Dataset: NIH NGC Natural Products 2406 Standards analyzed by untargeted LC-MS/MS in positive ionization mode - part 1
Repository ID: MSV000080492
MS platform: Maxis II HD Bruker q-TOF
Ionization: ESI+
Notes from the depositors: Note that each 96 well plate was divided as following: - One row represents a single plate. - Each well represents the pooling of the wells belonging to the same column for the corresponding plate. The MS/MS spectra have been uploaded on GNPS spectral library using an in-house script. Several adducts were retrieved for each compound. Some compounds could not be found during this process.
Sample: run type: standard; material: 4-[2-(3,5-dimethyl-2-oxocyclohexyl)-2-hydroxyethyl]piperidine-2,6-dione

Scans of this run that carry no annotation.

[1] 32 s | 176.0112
85.9895 6
86.0066 16
86.9967 7
95.0106 100
96.0017 5
104.0162 29
107.0004 7
109.9911 5
116.0078 16
125.0135 13
146.0080 5

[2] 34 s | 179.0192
80.9952 5
99.0060 7
101.0063 100
106.9545 9
140.0141 21
159.0112 45

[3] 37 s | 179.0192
85.9827 6
97.0054 8
101.0047 100
139.0044 6
140.0134 8
142.9787 25
143.9891 10
144.9904 8
158.9710 5
158.9959 15

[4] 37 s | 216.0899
77.0005 6
77.9970 5
86.0056 28
87.0060 8
95.0106 100
96.0072 32
97.0021 6
104.0162 66
105.0135 15
107.0038 6
107.9990 4
108.9938 12
116.0075 35
117.0062 23
118.0037 8
125.0132 11
126.0124 11
146.0097 18
147.0082 19

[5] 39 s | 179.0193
80.9953 6
101.0049 100
109.0111 7
140.0118 13
142.9771 5
157.0132 13
159.0067 39

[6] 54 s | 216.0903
77.0004 11
77.9943 7
86.0050 48
86.9957 23
88.0001 6
91.9839 5
95.0096 100
95.0322 5
96.0076 17
97.0077 10
97.9949 7
104.0159 68
105.0124 21
107.0021 7
107.9988 5
108.9969 17
116.0065 47
117.0041 34
117.9994 31
125.0123 24
126.0113 16
127.0032 8
137.0035 9
138.0045 6
138.1548 4
146.0054 10
147.0069 21

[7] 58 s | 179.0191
97.0109 8
101.0037 100
140.0129 17
142.9748 5
157.0151 20
159.0085 35

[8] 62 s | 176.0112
77.0007 4
78.9873 4
86.0046 33
86.0687 4
87.9974 8
92.0610 7
95.0099 100
95.9859 4
96.0049 5
99.9899 5
104.0168 27
107.0065 9
108.9975 4
116.0068 14
117.9992 6
118.9952 5
125.0110 16

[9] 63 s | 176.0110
76.9969 12
86.0044 28
86.9955 10
94.8960 5
95.0090 100
95.9998 12
104.0153 33
105.0221 5
109.9870 6
116.0073 20
120.9649 5
125.0113 10
146.0063 6

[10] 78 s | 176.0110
73.9730 5
76.9980 7
79.8775 5
86.0058 33
86.9935 18
87.9995 6
95.0097 100
95.1256 6
95.9793 6
100.9820 6
103.9984 5
104.0158 30
107.0026 11
108.9949 4
113.0252 6
116.0059 36
116.1590 8
116.9650 5
125.0121 9
137.0050 5
146.0075 17
147.0109 7

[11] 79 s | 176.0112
76.9965 6
77.9891 9
86.0056 43
86.9976 10
87.9993 6
89.9521 6
91.9773 5
95.0091 100
95.0509 6
96.0062 10
97.9909 6
99.9893 7
104.0148 71
105.0188 12
107.0032 10
107.9911 4
109.9793 6
116.0058 29
117.0053 5
118.9943 4
125.0128 20
137.0051 5
138.9783 8
146.0087 10

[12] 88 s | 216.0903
76.9989 12
86.0052 18
87.0061 4
95.0098 100
96.0058 28
97.0085 7
104.0144 39
107.0012 7
108.9949 10
116.0071 34
117.0024 22
118.0004 8
125.0117 21
137.0048 5
146.0081 30
147.0066 18
216.0867 4

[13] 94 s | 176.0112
76.9989 14
81.9976 7
86.0026 36
86.9975 6
88.0742 4
95.0096 100
96.0043 9
96.9980 5
104.0145 47
107.0012 6
116.0053 20
125.0109 8
126.0023 5
173.9793 4

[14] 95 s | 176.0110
76.9995 18
86.0027 9
86.9951 27
95.0092 100
96.0024 4
100.9819 4
104.0137 56
107.9776 4
116.0037 18

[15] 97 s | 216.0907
76.9989 5
78.9978 7
81.0336 9
86.0048 41
86.9986 5
87.9986 5
95.0093 100
96.0058 14
98.9927 5
104.0144 42
105.0147 12
107.0090 6
116.0056 27
117.0045 31
117.1076 6
118.0019 10
125.0105 30
137.0049 9
138.0031 5
146.0087 10
147.0053 24
216.0877 9

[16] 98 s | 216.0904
76.9999 5
78.9949 5
81.0349 5
85.9327 4
86.0030 23
87.0032 5
88.0017 5
91.0002 5
95.0090 100
96.0078 30
97.0046 9
97.1354 4
104.0158 43
105.0124 10
107.9954 6
116.0066 46
117.0030 15
118.0001 20
125.0135 29
126.0064 9
127.0085 4
138.0020 17
146.0076 33
147.0039 21
148.0040 7
216.0873 20

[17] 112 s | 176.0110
72.9931 6
77.9984 5
86.0039 28
86.9945 12
95.0098 100
96.0002 17
102.9715 4
104.0146 52
116.0064 31
125.0110 4
146.0108 8

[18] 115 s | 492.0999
97.0296 6
170.9976 4
219.0264 4
237.0282 19
255.0368 5
257.0384 5
263.0596 11
279.0343 4
297.0291 5
303.0490 100
304.0518 12
333.0551 5
342.0599 7
363.0595 7
377.0213 5
381.0707 9
395.0190 6
405.0822 8
414.0813 14

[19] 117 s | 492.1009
97.0298 6
98.9724 5
201.0058 5
219.0158 10
229.0469 5
237.0275 17
261.0306 7
263.0583 14
303.0491 100
304.0512 14
333.0529 15
345.0459 6
363.0543 11
377.0138 4
381.0684 8
395.0316 7
396.0320 5
414.0821 22

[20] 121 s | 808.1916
85.0286 33
127.0383 21
134.9928 9
145.0468 26
163.0576 15
185.0388 10
189.0178 9
201.0052 20
219.0146 36
237.0248 44
255.0271 14
263.0546 14
265.0263 22
270.0372 12
279.0380 22
293.0457 10
303.0500 96
304.0582 20
324.0187 9
339.0826 11
363.0620 31
381.0705 29
414.0896 33
423.0828 11
506.1389 21
509.1450 34
525.1099 100
657.1589 15

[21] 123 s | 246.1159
91.0521 6
119.0719 7
130.0664 15
131.0474 9
132.0522 6
134.0638 4
143.9853 3
144.0773 5
158.0606 20
160.0707 5
171.8205 4
172.0753 3
173.0833 50
174.0799 7
175.1097 3
186.0940 43
200.1083 5
228.1024 7
246.1125 100

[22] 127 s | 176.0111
76.9992 18
86.0038 53
86.9917 8
93.0076 4
95.0091 100
96.0093 6
104.0151 86
115.9214 8
116.0073 30
116.0790 5
125.0080 9

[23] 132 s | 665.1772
133.0649 6
139.0034 9
271.0595 27
299.0554 100
300.0595 16

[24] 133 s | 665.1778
133.0650 6
135.0457 4
139.0021 8
271.0598 27
272.0629 4
299.0547 100
300.0581 13

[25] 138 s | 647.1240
73.0298 5
153.0152 4
287.0539 100
288.0553 16
289.0527 5
315.0309 5
325.0006 6
343.0083 12
361.0211 43
362.0282 5
372.0476 34
379.0318 49
380.0359 15
438.0735 14
611.0448 19
612.0440 5
629.0002 5
629.0572 33
630.0470 5

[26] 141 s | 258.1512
130.0610 8
131.0482 10
132.0552 4
158.0583 21
159.0647 6
172.0733 16
173.0813 100
174.0858 20
186.0886 32
187.0955 8
198.0900 4

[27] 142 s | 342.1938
70.0656 37
83.0495 8
102.0454 13
116.9647 5
130.0858 18
152.1093 6
155.1179 6
160.1091 5
168.9558 11
173.0823 6
176.9681 6
180.1429 13
194.1154 19
208.0929 5
212.0613 7
213.1116 10
214.0707 8
221.0989 8
227.8037 4
242.1360 24
247.1403 8
260.1135 4
260.1913 7
267.0584 6
282.0878 8
308.1521 8
327.2203 8
342.1905 100

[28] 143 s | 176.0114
78.9901 5
86.0044 26
95.0091 100
95.9983 9
104.0138 35
116.0053 18
125.0088 7

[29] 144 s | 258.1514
131.0514 6
132.0481 5
144.0813 10
146.0931 5
156.0801 5
157.9936 7
158.0593 47
159.0681 7
173.0827 100
173.1118 10
174.0896 8
186.0886 37

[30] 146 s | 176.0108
86.0038 15
95.0081 100
95.9996 10
104.0123 23
116.0029 11
125.0102 8
146.0062 7

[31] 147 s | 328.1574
132.0593 7
158.0569 8
173.0817 100
174.0863 11
186.0881 36
187.0917 10
282.1454 11
310.1399 40
311.1508 6

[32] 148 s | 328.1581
131.0482 7
145.0607 5
158.0602 9
159.0655 5
173.0828 100
174.0877 10
186.0896 34
187.0979 8
250.1292 5
282.1469 18
310.1410 30
311.1420 8

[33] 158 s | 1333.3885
301.0723 100
302.0750 15
667.1910 28
668.1946 8

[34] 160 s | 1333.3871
301.0724 100
302.0773 18
667.1898 25
668.1932 8

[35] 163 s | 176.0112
77.9923 5
86.0050 37
86.9943 16
95.0102 100
96.0034 15
104.0139 44
116.0068 28
116.1483 5
125.0145 15
152.9898 4

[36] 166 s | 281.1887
81.0722 14
91.0534 21
105.0713 16
107.0869 17
112.0400 17
117.0709 32
119.0872 31
123.0814 14
135.0825 14
142.0795 16
145.1013 20
157.1015 46
159.1182 85
163.1131 38
169.1010 25
173.1328 22
177.1276 18
183.1194 17
185.0963 45
187.1140 73
204.1399 14
205.1242 56
211.1132 14
219.1369 23
229.1238 92
246.1507 100
247.1369 84
264.1630 69

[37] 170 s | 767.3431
159.1164 4
205.1234 7
218.1552 6
229.1239 17
246.1495 18
247.1343 19
264.1606 100
265.1631 12
281.1872 12
293.0824 4
305.0812 4
319.0959 9
343.0978 8
409.1307 4
423.1454 15
451.1394 10
469.1511 31
470.1554 6
487.1624 21

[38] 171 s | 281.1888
91.0542 27
93.0687 22
95.0859 26
105.0706 23
107.0497 31
107.0871 27
119.0858 60
123.0819 44
129.0706 22
142.0790 44
143.0867 43
145.1004 46
157.1029 59
158.1056 22
159.1177 83
163.1136 28
173.1332 28
177.1320 29
185.0969 64
187.1117 55
201.1294 25
205.1240 55
219.1393 47
228.1381 32
229.1239 67
246.1508 100
247.1329 80
264.1614 70

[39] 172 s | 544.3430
121.0665 5
121.1068 5
123.0797 14
135.0849 7
157.1060 7
159.1184 25
163.1188 8
173.1355 16
177.1293 18
185.1022 6
187.1176 6
188.1217 6
200.1432 5
201.1270 8
205.1246 6
219.1437 7
228.1359 10
229.1226 6
246.1500 36
247.1329 20
248.1337 14
264.1603 100
265.1574 11
281.1871 30
338.1537 7
341.2036 5
374.6817 5
525.3166 5

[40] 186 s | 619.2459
81.0343 27
131.0827 11
132.0917 7
157.0615 11
159.0441 9
215.1073 8
217.0699 14
223.1170 9
226.1296 7
249.1296 9
319.1488 66
322.1652 85
323.2014 7
324.1894 12
340.1024 8
380.0491 7
455.7812 11
478.5388 8
512.2061 12
521.5761 11
541.2186 14
542.2183 11
557.2421 8
559.1564 12
559.2181 100
600.2150 9
601.2295 12
619.2408 33

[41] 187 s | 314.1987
79.0545 18
91.0560 19
105.0697 42
107.0491 22
107.0883 18
117.0704 22
119.0866 22
121.0677 29
123.0791 36
125.0957 23
131.0880 24
135.0811 15
143.0846 18
144.0960 31
145.1019 47
159.1179 53
167.0745 15
168.0954 17
173.0922 17
173.1331 21
183.1173 19
187.1143 26
201.1276 39
229.1239 22
233.1517 22
247.1336 61
261.1491 88
279.1587 100

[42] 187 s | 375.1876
79.0211 43
95.0491 13
95.0905 20
123.0822 28
125.0990 59
133.1021 17
143.0823 13
144.0907 14
157.1038 16
159.1168 45
163.1075 12
168.0954 13
169.1027 28
173.1294 16
183.1160 20
185.0954 18
187.1148 16
201.1257 23
202.1285 13
203.1149 17
205.1252 20
219.1367 17
229.1213 13
247.1344 21
261.1505 26
279.1597 100
279.2195 14
280.1629 16

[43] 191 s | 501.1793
277.0828 8
293.0797 41
294.0875 11
301.0886 6
305.0824 19
306.0816 8
319.0961 96
320.0999 22
321.0710 18
330.0879 9
331.0995 26
332.1094 6
333.1102 6
343.0978 45
344.1000 14
347.0965 15
361.1049 9
371.0909 7
387.1181 12
405.1321 18
423.1444 100
424.1484 18
433.1313 12
451.1408 99
452.1402 15
465.1692 7
483.1652 96
484.1721 19

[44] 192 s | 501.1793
83.0494 10
157.1193 10
273.0338 10
283.0790 10
293.0809 37
294.0857 16
301.0830 21
305.0792 38
307.0915 14
315.0974 18
315.1739 10
319.0903 47
320.1030 10
325.0789 11
329.0803 18
331.0742 10
331.1020 30
343.0977 26
344.0927 14
347.0841 11
369.1196 10
387.1243 11
389.1008 17
405.1380 14
423.1443 100
424.1471 16
451.1432 58
483.1671 20

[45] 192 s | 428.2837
109.0207 7
159.0643 8
160.0947 7
173.0842 41
186.0890 66
187.0972 22
200.1076 33
212.1078 11
226.1348 6
229.1492 7
245.0448 7
256.1300 8
258.1501 86
274.1418 10
284.1678 12
296.1633 58
297.1609 9
298.1759 13
312.1623 16
313.1579 8
328.1863 22
338.2471 35
339.1714 7
368.2564 12
378.2396 52
396.2532 30
397.2616 11
428.2792 100

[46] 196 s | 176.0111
86.0044 38
86.9904 5
87.0090 7
95.0098 100
95.9994 8
104.0141 64
107.0011 5
113.0689 4
116.0063 36
118.0054 5
146.0123 6

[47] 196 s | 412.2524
159.0716 7
173.0831 46
186.0915 100
187.0953 12
200.1025 6
228.1351 5
256.1340 5
296.1717 5
310.1746 7
338.1754 13
376.2279 10
394.2360 40
395.2411 11
412.2531 12

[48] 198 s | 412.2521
134.0565 5
159.0672 14
173.0819 77
186.0938 100
187.0954 25
199.0817 6
200.1074 8
215.1329 6
228.1400 14
245.0462 6
256.1354 23
258.1471 9
277.1497 10
278.1559 8
282.1243 5
296.1632 24
313.1676 6
315.1848 6
324.1566 23
325.1699 6
338.1764 13
340.1837 6
349.2510 7
365.2637 5
376.2216 16
394.2381 79
395.2433 26
412.2499 35

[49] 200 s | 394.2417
159.0652 4
160.0704 2
172.0732 3
173.0574 2
173.0838 29
174.0842 2
186.0916 32
187.0965 7
198.0880 3
200.1078 9
201.1090 2
212.1075 2
214.1202 2
228.1393 2
256.1351 4
294.1489 2
310.1779 9
311.1810 2
366.2498 2
367.2405 2
394.2381 100

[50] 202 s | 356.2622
159.0680 5
173.0837 29
186.0930 55
187.0981 10
338.2476 100
339.2494 16

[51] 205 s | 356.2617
159.0686 5
173.0834 31
174.0882 5
186.0916 51
187.0985 11
200.1067 7
338.2490 100
339.2520 18
